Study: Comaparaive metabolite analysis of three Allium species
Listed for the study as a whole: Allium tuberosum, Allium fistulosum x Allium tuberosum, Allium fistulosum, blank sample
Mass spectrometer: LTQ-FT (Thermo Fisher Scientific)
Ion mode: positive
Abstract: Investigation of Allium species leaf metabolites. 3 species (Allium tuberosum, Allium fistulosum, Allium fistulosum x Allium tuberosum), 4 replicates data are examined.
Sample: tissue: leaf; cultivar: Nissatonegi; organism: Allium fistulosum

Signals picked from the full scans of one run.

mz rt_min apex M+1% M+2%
984.313 56.00 1.1e4 - -
304.634 56.02 9.7e3 - -
821.410 56.04 1.2e4 - -
1115.522 56.04 1.1e4 - -
1495.650 56.07 1.3e4 - -
265.954 56.09 8.3e4 - -
810.281 56.09 1.7e4 - -
810.484 56.09 1.2e4 - -
1361.206 56.09 1.2e4 - -
1219.518 56.09 1.2e4 - -
312.000 56.09 1.1e4 - -
821.911 56.16 1.5e4 - -
379.039 56.21 1.5e4 - -
236.184 56.26 5.2e4 - -
309.993 56.26 4.7e4 - -
553.931 56.26 3.4e4 - -
1102.671 56.26 3.1e4 - -
829.374 56.26 2.5e4 87 -
540.605 56.26 2.3e4 87 -
821.400 56.26 2.2e4 46 -
626.346 56.26 2.1e4 - -
1185.653 56.26 2.0e4 74 -
553.254 56.26 1.9e4 - -
818.399 56.26 1.7e4 69 -
1119.730 56.26 1.6e4 - -
609.229 56.26 1.5e4 - -
810.501 56.26 1.0e4 - -
267.951 56.28 8.4e4 14 21
812.422 56.28 6.1e4 - -
235.182 56.28 4.4e4 - -
309.991 56.28 3.7e4 - -
534.938 56.28 2.8e4 - -
571.330 56.28 2.7e4 - -
810.974 56.28 2.2e4 - -
811.344 56.28 2.2e4 - -
810.295 56.28 1.6e4 - -
1104.709 56.28 1.6e4 - -
834.912 56.28 1.5e4 - -
1115.020 56.30 1.6e4 - -
1217.602 56.30 1.3e4 - -
